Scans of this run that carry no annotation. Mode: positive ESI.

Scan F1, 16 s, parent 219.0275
peak_list <- data.frame(moz = c(90.9791, 104.1055, 138.0554, 147.1077, 149.9959, 151.9493, 151.9903, 156.8830, 159.0540, 177.0623, 186.0834, 203.0366, 219.0283),
  h = c(14, 100, 9, 5, 14, 9, 4, 8, 7, 6, 6, 4, 68))

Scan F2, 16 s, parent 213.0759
peak_list <- data.frame(moz = c(126.0207, 154.0565, 196.0496, 197.0559, 213.0766),
  h = c(17, 18, 53, 21, 100))

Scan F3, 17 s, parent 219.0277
peak_list <- data.frame(moz = c(81.0297, 84.0795, 90.0503, 102.0227, 103.9432, 104.1056, 105.1089, 116.0679, 122.0760, 129.1045, 136.0507, 147.0738, 147.1100, 148.0560, 149.9939, 156.8585, 203.0989, 219.0269),
  h = c(4, 3, 5, 2, 2, 100, 4, 3, 3, 3, 3, 2, 2, 3, 6, 2, 3, 59))

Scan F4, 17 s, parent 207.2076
peak_list <- data.frame(moz = c(104.1044, 105.1097, 115.0381, 120.0672, 128.0691, 148.0584, 149.9949, 154.0885, 165.9698, 186.0495, 190.1066, 195.7714),
  h = c(100, 11, 19, 6, 7, 8, 8, 5, 7, 11, 10, 3))

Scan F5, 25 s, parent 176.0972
peak_list <- data.frame(moz = c(76.9075, 84.0148, 84.0428, 84.9588, 85.0470, 98.9755, 104.0692, 105.8708, 111.0551, 112.0730, 113.0063, 113.0714, 114.0512, 114.0764, 115.0219, 116.0684, 118.0692, 118.0845, 129.1014, 130.0517, 130.0888, 130.1223, 131.0413, 131.0983, 132.0680, 133.0965, 134.0328, 139.0259, 145.0338, 147.1111, 150.9810, 157.0936, 158.0865, 159.0755, 160.0755, 176.0959),
  h = c(4, 2, 22, 2, 5, 3, 7, 2, 3, 3, 5, 13, 4, 3, 1, 6, 6, 8, 15, 23, 43, 3, 3, 3, 3, 2, 3, 3, 2, 3, 3, 3, 4, 65, 10, 100))

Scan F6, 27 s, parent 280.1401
peak_list <- data.frame(moz = c(84.0794, 104.0514, 127.0386, 130.0482, 130.0816, 132.1009, 142.0855, 147.0785, 147.1133, 148.0607, 150.0364, 150.0562, 150.0805, 153.0429, 154.0897, 161.0694, 182.0659, 216.1253, 217.0484, 217.1275, 219.1322, 219.9735, 234.1372, 239.0446, 243.1325, 244.0825, 244.1212, 246.0944, 252.9986, 259.1463, 261.0910, 262.0926, 262.1314, 263.1379, 264.0963, 280.1421),
  h = c(15, 37, 22, 9, 10, 25, 8, 8, 34, 19, 9, 70, 15, 13, 14, 29, 13, 45, 8, 14, 9, 16, 10, 9, 9, 15, 33, 15, 10, 11, 11, 24, 100, 22, 19, 67))

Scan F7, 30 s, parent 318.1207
peak_list <- data.frame(moz = c(101.1035, 103.0565, 110.0277, 126.0682, 127.0154, 129.0981, 132.1050, 136.0780, 137.0236, 137.0459, 138.0474, 143.0324, 143.1175, 147.1132, 150.0885, 158.0254, 165.0536, 166.0606, 170.9342, 182.0820, 183.0846, 189.1217, 190.9946, 197.1277, 200.1069, 201.0536, 202.0684, 215.1117, 220.9668, 248.0790, 265.0234, 265.1190, 279.0034, 291.1529, 316.1370, 316.1923),
  h = c(3, 3, 3, 3, 3, 6, 7, 22, 8, 100, 14, 6, 7, 7, 3, 3, 22, 4, 3, 46, 5, 7, 3, 3, 5, 3, 3, 3, 4, 3, 4, 4, 3, 3, 34, 3))

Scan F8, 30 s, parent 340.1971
peak_list <- data.frame(moz = c(84.0788, 86.0949, 101.0668, 112.0844, 118.0824, 121.0642, 126.0226, 132.1020, 133.1048, 134.0451, 136.0732, 137.0459, 138.0556, 144.0293, 159.0284, 160.0360, 167.0375, 167.0643, 172.1001, 175.1208, 182.0832, 203.1399, 204.0865, 208.9801, 209.0726, 210.0829, 210.1078, 227.8718, 232.0774, 251.2235, 269.0460, 274.0907, 300.1749, 302.1193, 331.8304, 340.1988),
  h = c(3, 34, 4, 2, 2, 3, 3, 100, 3, 2, 2, 3, 3, 4, 15, 3, 3, 3, 2, 4, 3, 5, 3, 3, 3, 2, 3, 3, 3, 3, 3, 4, 3, 3, 2, 4))

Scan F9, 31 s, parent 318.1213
peak_list <- data.frame(moz = c(86.0922, 99.9776, 101.0702, 114.0524, 115.9741, 119.0354, 123.0421, 128.9629, 129.0993, 130.0490, 130.0866, 132.1006, 133.0572, 136.0760, 137.0453, 138.0482, 139.0573, 143.1183, 154.0754, 157.1247, 162.0648, 165.0537, 182.0817, 183.0452, 183.0854, 189.1266, 190.1122, 201.0746, 205.8350, 227.0119, 229.0685, 242.0943, 255.1732, 257.2492, 274.1345, 316.1371),
  h = c(7, 4, 4, 4, 4, 4, 5, 3, 6, 4, 9, 12, 3, 35, 100, 16, 5, 6, 4, 4, 5, 17, 57, 3, 11, 19, 9, 7, 4, 4, 6, 5, 4, 4, 4, 37))

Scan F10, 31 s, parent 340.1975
peak_list <- data.frame(moz = c(84.0421, 86.0946, 107.0461, 112.0860, 113.0676, 114.0515, 132.0772, 132.1017, 133.1070, 134.0423, 138.0494, 145.0478, 150.0561, 159.0263, 165.0227, 180.0329, 182.0822, 189.0124, 197.0508, 203.1401, 204.0925, 205.1172, 212.1031, 215.0721, 253.1036, 256.0836, 265.2656, 274.0673, 274.0920, 292.1042, 308.1152, 315.0165, 323.2721, 324.1786, 324.2140, 338.2059),
  h = c(2, 19, 2, 3, 3, 3, 5, 100, 4, 4, 4, 3, 3, 13, 3, 2, 3, 3, 7, 4, 4, 3, 2, 2, 3, 2, 3, 3, 11, 3, 3, 2, 3, 4, 3, 3))

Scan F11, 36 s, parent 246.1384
peak_list <- data.frame(moz = c(84.0428, 84.0786, 86.0961, 113.0347, 114.0890, 116.0718, 118.0801, 133.0489, 133.0603, 143.0422, 153.0513, 158.0142, 158.0923, 158.9955, 159.0745, 161.1363, 172.1062, 183.1125, 184.1242, 200.0907, 200.1281, 203.0440, 203.0808, 209.0479, 211.1085, 217.1322, 217.8130, 218.1404, 228.0876, 228.1314, 228.9712, 229.1190, 230.1174, 230.1384, 231.1012, 246.1349),
  h = c(13, 11, 56, 42, 11, 65, 13, 12, 14, 14, 10, 9, 17, 12, 10, 17, 15, 28, 16, 10, 24, 9, 18, 14, 11, 9, 13, 11, 10, 30, 11, 100, 12, 26, 16, 87))

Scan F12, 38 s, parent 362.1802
peak_list <- data.frame(moz = c(129.1071, 132.1009, 133.1113, 136.0164, 136.0751, 152.0577, 153.0375, 154.0246, 175.1241, 182.0790, 194.1227, 205.0229, 207.0957, 214.1164, 215.0411, 216.0919, 226.0709, 229.0675, 231.0805, 232.0307, 232.0963, 232.1279, 234.0112, 244.0910, 264.9717, 270.0244, 272.0899, 295.2741, 320.1791, 322.0611, 326.1110, 338.9577, 343.1573, 345.0851, 360.2423, 360.6561),
  h = c(14, 53, 16, 15, 27, 13, 18, 16, 25, 100, 20, 25, 16, 15, 17, 15, 16, 26, 49, 35, 14, 17, 16, 14, 16, 15, 16, 19, 15, 14, 18, 18, 20, 14, 18, 14))

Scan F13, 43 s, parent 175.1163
peak_list <- data.frame(moz = c(84.0410, 86.0982, 104.0725, 116.0688, 129.0628, 129.1012, 130.0480, 130.0952, 130.1195, 131.9910, 132.0498, 132.9627, 146.0776, 146.9908, 148.0238, 150.9670, 151.0892, 151.8893, 154.0423, 155.9775, 157.0816, 158.0982, 159.0778, 159.9977, 167.0261, 175.1200),
  h = c(11, 6, 5, 12, 5, 11, 20, 8, 11, 4, 6, 6, 6, 7, 6, 5, 5, 6, 12, 12, 9, 8, 31, 4, 7, 100))

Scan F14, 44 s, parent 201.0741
peak_list <- data.frame(moz = c(84.0392, 84.0688, 86.0954, 98.9748, 102.0510, 104.0575, 110.0262, 116.9705, 118.9425, 127.0157, 129.1363, 130.0944, 134.9978, 147.1126, 153.0000, 154.0357, 155.9774, 156.0840, 164.1478, 172.1091, 175.1180, 176.1169, 177.0085, 177.9577, 182.1341, 184.0632, 185.1312, 190.0358, 193.1191, 195.0172, 196.0778, 199.1428, 201.0721),
  h = c(6, 9, 41, 18, 8, 6, 8, 8, 18, 4, 15, 8, 14, 12, 9, 10, 9, 11, 8, 9, 24, 7, 12, 11, 12, 6, 7, 9, 10, 13, 7, 10, 100))

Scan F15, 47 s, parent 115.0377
peak_list <- data.frame(moz = c(114.0891, 115.0373, 115.1725),
  h = c(7, 100, 7))

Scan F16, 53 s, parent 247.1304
peak_list <- data.frame(moz = c(84.0414, 86.0941, 95.0843, 101.0693, 102.0694, 118.0843, 120.0812, 130.0513, 136.9568, 138.0543, 140.0057, 142.1016, 147.0781, 158.0165, 168.0621, 170.0868, 171.1186, 176.0863, 182.1189, 183.1067, 184.0991, 186.0783, 189.1091, 190.0677, 200.1294, 201.1182, 204.0898, 205.0894, 220.1160, 223.0704, 228.1224, 229.1254, 230.1054, 231.1126, 231.1482, 247.1308),
  h = c(11, 11, 4, 5, 5, 29, 5, 17, 4, 8, 4, 5, 4, 5, 5, 7, 4, 4, 7, 4, 21, 5, 4, 4, 34, 4, 7, 5, 4, 5, 32, 5, 9, 6, 4, 100))

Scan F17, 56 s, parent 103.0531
peak_list <- data.frame(moz = c(86.0196, 95.0477, 103.0535),
  h = c(2, 3, 100))

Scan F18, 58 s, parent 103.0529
peak_list <- data.frame(moz = c(77.0379, 95.0451, 103.0532),
  h = c(3, 4, 100))

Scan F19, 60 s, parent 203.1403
peak_list <- data.frame(moz = c(84.9520, 85.0251, 85.0945, 86.0948, 87.0993, 95.0432, 102.0577, 104.0502, 109.9946, 116.9306, 120.0854, 126.0598, 128.0451, 129.1348, 132.1018, 132.9606, 133.1057, 134.1084, 138.0572, 139.0527, 144.0643, 147.1183, 147.8774, 157.1329, 159.0777, 168.0676, 173.9807, 175.1197, 184.9728, 185.0491, 185.1280, 186.0772, 191.9909, 196.0719, 201.1268, 203.1410),
  h = c(2, 2, 2, 41, 3, 2, 2, 2, 2, 3, 3, 2, 2, 3, 48, 3, 6, 1, 12, 3, 7, 2, 4, 14, 2, 13, 2, 10, 3, 2, 4, 9, 2, 2, 8, 100))

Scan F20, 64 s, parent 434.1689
peak_list <- data.frame(moz = c(118.0845, 120.0825, 127.0480, 129.1021, 132.1000, 137.0448, 138.0466, 141.0689, 150.0502, 152.0589, 153.0439, 173.1252, 173.9886, 190.0909, 192.0744, 201.0698, 210.0510, 211.0146, 213.1110, 217.0506, 235.0643, 242.1324, 269.0909, 270.0911, 270.1490, 272.1128, 275.0540, 289.0794, 301.0749, 306.1433, 317.6658, 337.1782, 389.0807, 397.2079, 415.8181, 432.2540),
  h = c(2, 2, 2, 2, 2, 100, 10, 2, 2, 2, 2, 2, 2, 2, 2, 2, 2, 2, 2, 1, 2, 1, 10, 3, 1, 7, 2, 2, 2, 3, 3, 2, 2, 1, 2, 7))

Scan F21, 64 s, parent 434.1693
peak_list <- data.frame(moz = c(86.0941, 99.0925, 128.0748, 130.0884, 136.0705, 137.0454, 138.0460, 139.0514, 153.0415, 159.0804, 169.0969, 179.0216, 183.1187, 186.0705, 208.0587, 210.0223, 213.9526, 216.0597, 216.0902, 218.0875, 219.1059, 224.0647, 246.1463, 252.0855, 267.0639, 269.0433, 269.0882, 270.0943, 271.9795, 272.1136, 285.1492, 287.0569, 308.0706, 355.1278, 387.1234, 432.2516),
  h = c(4, 2, 2, 1, 2, 100, 2, 2, 4, 1, 1, 2, 1, 2, 1, 2, 2, 2, 1, 1, 1, 2, 2, 2, 2, 2, 19, 3, 1, 6, 1, 1, 2, 2, 2, 5))

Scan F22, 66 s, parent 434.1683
peak_list <- data.frame(moz = c(105.0614, 110.0354, 112.1102, 120.0884, 124.0331, 129.0569, 129.1006, 133.0620, 137.0459, 138.0457, 139.0560, 149.9893, 159.0270, 169.1015, 169.9570, 176.0359, 178.0025, 185.0791, 204.0840, 222.0429, 225.1248, 238.0182, 242.8501, 246.1496, 260.1111, 264.1088, 267.1276, 269.0878, 270.0937, 271.0973, 272.1099, 370.0952, 390.0956, 400.2263, 426.3022, 432.2542),
  h = c(2, 2, 1, 2, 2, 2, 4, 2, 100, 5, 2, 1, 1, 3, 1, 2, 1, 2, 2, 2, 2, 2, 2, 2, 2, 2, 2, 16, 2, 2, 4, 2, 2, 1, 2, 1))

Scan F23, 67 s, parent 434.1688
peak_list <- data.frame(moz = c(127.0887, 136.0620, 137.0451, 138.0492, 139.0856, 152.0560, 153.0357, 153.0560, 159.0591, 161.0748, 170.1010, 181.1362, 183.0560, 183.1142, 191.9647, 203.0979, 218.0785, 219.1380, 223.1066, 233.1551, 267.1395, 269.0905, 270.0848, 272.1137, 290.1320, 292.0293, 298.1090, 300.1068, 306.1305, 306.1872, 309.0576, 314.2411, 352.1552, 387.2681, 432.2634, 434.1648),
  h = c(2, 1, 100, 9, 2, 3, 3, 2, 2, 2, 2, 1, 2, 1, 2, 1, 2, 3, 2, 2, 2, 11, 2, 10, 2, 2, 2, 2, 2, 1, 2, 2, 2, 2, 5, 13))

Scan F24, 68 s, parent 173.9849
peak_list <- data.frame(moz = c(84.9597, 85.9772, 86.1013, 87.0971, 98.0586, 98.9930, 100.0210, 104.0755, 110.0941, 113.0655, 114.9460, 115.0403, 116.9622, 120.0782, 129.0965, 132.9597, 136.9326, 149.9399, 150.9715, 151.9698, 154.9630, 155.9624, 155.9727, 156.9763, 159.0791, 163.0563),
  h = c(21, 46, 35, 30, 26, 46, 24, 30, 29, 32, 25, 52, 74, 25, 38, 100, 45, 25, 25, 31, 26, 24, 27, 20, 48, 61))

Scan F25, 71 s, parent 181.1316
peak_list <- data.frame(moz = c(97.9699, 98.9726, 99.0195, 110.0667, 119.0473, 120.0776, 125.0732, 129.1018, 131.9734, 136.0765, 139.9973, 141.9578, 147.0491, 148.1178, 151.0861, 152.0686, 152.1396, 157.1245, 159.9710, 162.9904, 163.0190, 165.0549, 165.0896, 174.9690, 177.9806, 181.1351),
  h = c(20, 5, 7, 13, 6, 8, 7, 31, 12, 13, 5, 41, 7, 8, 8, 9, 12, 8, 36, 6, 7, 19, 8, 5, 17, 100))

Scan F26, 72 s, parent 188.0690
peak_list <- data.frame(moz = c(85.0645, 86.0951, 100.9218, 100.9683, 116.0621, 119.9740, 120.0594, 124.0305, 129.1033, 130.0874, 132.1012, 133.1072, 141.1013, 142.0881, 143.1172, 144.1083, 159.9685, 165.1135, 171.1148, 173.0778, 180.1129, 183.1164, 188.0687),
  h = c(4, 19, 4, 3, 3, 4, 3, 4, 4, 3, 53, 3, 3, 3, 48, 5, 3, 3, 10, 2, 4, 4, 100))

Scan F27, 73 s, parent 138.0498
peak_list <- data.frame(moz = c(84.0432, 98.9723, 112.0853, 114.9705, 119.0358, 120.9949, 134.9942, 138.0500),
  h = c(20, 38, 27, 11, 20, 42, 61, 100))

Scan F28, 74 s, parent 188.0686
peak_list <- data.frame(moz = c(75.0553, 84.0785, 86.0952, 98.0597, 100.9687, 118.0804, 121.0915, 124.0771, 126.0928, 128.0614, 128.9873, 129.1040, 130.0822, 132.1018, 136.0001, 137.1312, 141.9587, 142.0155, 143.0775, 143.1170, 144.0485, 145.9337, 153.0777, 158.1056, 159.9710, 162.0129, 168.1014, 169.0509, 171.0593, 171.1082, 175.1193, 177.0022, 188.0679),
  h = c(3, 4, 29, 2, 2, 2, 5, 2, 3, 2, 2, 5, 2, 34, 3, 2, 4, 2, 2, 61, 2, 3, 2, 2, 3, 3, 2, 3, 2, 5, 2, 2, 100))

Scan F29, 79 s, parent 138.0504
peak_list <- data.frame(moz = c(75.0883, 94.0353, 106.0689, 110.0331, 116.9470, 118.9406, 119.0352, 121.0417),
  h = c(38, 41, 34, 34, 25, 17, 39, 100))

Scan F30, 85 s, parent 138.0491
peak_list <- data.frame(moz = c(98.0557, 98.9731, 111.9548, 116.9845, 119.0329, 120.0147, 120.0297, 134.9942, 138.0490),
  h = c(15, 31, 8, 35, 13, 16, 16, 10, 100))

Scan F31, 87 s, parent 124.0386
peak_list <- data.frame(moz = c(84.9609, 112.0053, 121.0105, 124.0408),
  h = c(16, 8, 9, 100))

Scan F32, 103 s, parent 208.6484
peak_list <- data.frame(moz = c(84.0460, 84.0796, 86.0948, 104.0529, 110.0709, 112.0864, 115.0869, 120.0788, 126.0058, 126.0214, 129.1016, 130.0488, 130.0875, 131.0885, 143.1170, 144.1283, 147.1129, 149.0627, 157.0928, 158.1063, 171.1154, 175.1180, 179.1297, 180.1352, 186.0885, 188.1300, 190.0727, 192.0783, 201.1015, 207.0571, 207.1082),
  h = c(5, 31, 52, 6, 11, 12, 5, 15, 4, 8, 100, 6, 31, 7, 27, 9, 52, 4, 5, 7, 5, 20, 4, 19, 4, 4, 5, 6, 6, 5, 7))

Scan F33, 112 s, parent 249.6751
peak_list <- data.frame(moz = c(84.0786, 86.0949, 87.0983, 101.1059, 111.0926, 112.0875, 114.1036, 116.0695, 125.0612, 129.1026, 130.0964, 140.0822, 141.1059, 147.1141, 158.0922, 171.1865, 175.1190, 176.1240, 178.1357, 185.1024, 199.1409, 199.1819, 200.1821, 210.1205, 213.1269, 217.1499, 227.1753, 228.1803, 230.0970, 235.1240, 243.1516, 244.1583, 248.1236),
  h = c(6, 100, 3, 2, 2, 2, 2, 3, 2, 5, 5, 4, 2, 2, 6, 2, 35, 2, 2, 3, 2, 62, 11, 2, 4, 2, 28, 3, 2, 2, 4, 2, 2))

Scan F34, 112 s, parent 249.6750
peak_list <- data.frame(moz = c(86.0949, 87.0981, 110.0679, 112.0863, 115.0853, 116.0709, 129.1027, 130.0926, 140.0833, 147.1144, 157.1054, 158.0923, 166.1252, 175.1190, 176.1212, 182.1528, 185.1066, 199.1814, 200.1854, 212.1393, 227.1769, 228.1806, 243.1526, 248.1168, 248.1470),
  h = c(100, 6, 1, 3, 2, 5, 2, 2, 4, 2, 1, 5, 1, 34, 2, 1, 2, 98, 15, 2, 35, 8, 1, 1, 2))

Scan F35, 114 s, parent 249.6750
peak_list <- data.frame(moz = c(84.0785, 86.0946, 87.0975, 110.0722, 112.0849, 115.0854, 116.0694, 118.0882, 120.0826, 129.0989, 130.0925, 133.0976, 140.0812, 147.1158, 156.0791, 158.0913, 159.0910, 171.1875, 175.1193, 176.1221, 182.1119, 185.1015, 193.1329, 197.1678, 199.1807, 200.1846, 201.1836, 204.0860, 212.1403, 213.1261, 227.1761, 228.1831, 230.1470, 242.7930, 248.1076, 248.1640),
  h = c(1, 98, 3, 2, 1, 3, 5, 2, 2, 1, 2, 1, 3, 2, 2, 6, 1, 1, 38, 6, 1, 2, 1, 1, 100, 12, 1, 1, 1, 1, 38, 4, 2, 1, 2, 2))

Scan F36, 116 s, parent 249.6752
peak_list <- data.frame(moz = c(84.0447, 84.0794, 86.0947, 87.0987, 88.0376, 104.0514, 110.0682, 112.0732, 112.0875, 115.0584, 116.0692, 120.0820, 129.1007, 132.0854, 147.1120, 149.1005, 157.1077, 158.0991, 175.1195, 176.1203, 183.1431, 185.0667, 195.1152, 196.1175, 197.1290, 199.1805, 200.1845, 202.0978, 227.1783, 232.1221, 233.1020, 239.1522, 244.1402, 246.1858, 248.0903, 248.1508),
  h = c(6, 11, 100, 7, 5, 6, 4, 4, 6, 4, 10, 16, 17, 4, 4, 5, 5, 8, 30, 6, 4, 7, 4, 4, 7, 69, 13, 9, 22, 5, 4, 6, 6, 4, 4, 8))

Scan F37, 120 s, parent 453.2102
peak_list <- data.frame(moz = c(86.0949, 120.0798, 121.0830, 129.1019, 136.0767, 158.0935, 175.1187, 177.1025, 178.1055, 187.1094, 201.1236, 205.0976, 206.1024, 215.1394, 230.1118, 240.1313, 255.1472, 256.1486, 272.1716, 276.1359, 277.1409, 288.0818, 333.1580, 343.2121, 351.1637, 351.6677, 359.1215, 444.2080, 444.7049, 448.1899, 450.2424, 450.7281, 450.7625, 451.1708, 451.2324, 453.2106),
  h = c(10, 56, 7, 8, 7, 6, 10, 100, 5, 5, 5, 67, 8, 15, 4, 4, 16, 6, 10, 31, 5, 7, 5, 12, 24, 7, 4, 12, 5, 5, 6, 6, 7, 6, 14, 90))

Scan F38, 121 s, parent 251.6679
peak_list <- data.frame(moz = c(84.0421, 84.0780, 85.0852, 86.0950, 87.0971, 110.0695, 120.0834, 127.0886, 129.1009, 130.0972, 131.0966, 132.1030, 143.1174, 147.1139, 156.0770, 158.0925, 161.0480, 166.0832, 168.0820, 175.1191, 187.1382, 199.1758, 207.1141, 215.1491, 227.1709, 229.1180, 229.1469, 235.1131, 240.1398, 246.1516, 250.1089, 250.1359),
  h = c(9, 14, 5, 100, 5, 5, 12, 6, 13, 5, 4, 7, 6, 11, 6, 8, 6, 4, 5, 24, 8, 4, 6, 5, 4, 6, 8, 5, 8, 6, 5, 4))

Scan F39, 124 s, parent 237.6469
peak_list <- data.frame(moz = c(84.0793, 86.0953, 87.0948, 100.0502, 104.0561, 116.0681, 120.0782, 121.0644, 129.1003, 130.0857, 147.1126, 157.1376, 158.0953, 159.0922, 170.0619, 174.0560, 175.1214, 176.1184, 177.0542, 190.0943, 198.1673, 203.0821, 221.0962, 221.1977, 230.1632, 236.0888),
  h = c(12, 100, 12, 6, 7, 8, 23, 6, 9, 24, 8, 17, 8, 35, 9, 8, 38, 7, 8, 6, 6, 8, 7, 6, 6, 14))

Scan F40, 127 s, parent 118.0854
peak_list <- data.frame(moz = c(77.0188, 94.9436, 100.0660, 118.0853),
  h = c(5, 4, 4, 100))

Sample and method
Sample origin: Mus musculus
Mass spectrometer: maXis
Preparation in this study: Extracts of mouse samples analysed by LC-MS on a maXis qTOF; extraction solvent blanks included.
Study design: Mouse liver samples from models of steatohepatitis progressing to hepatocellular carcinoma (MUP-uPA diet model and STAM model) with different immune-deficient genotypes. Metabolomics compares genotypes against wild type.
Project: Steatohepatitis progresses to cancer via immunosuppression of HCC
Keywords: HCC, NAFLD, NASH
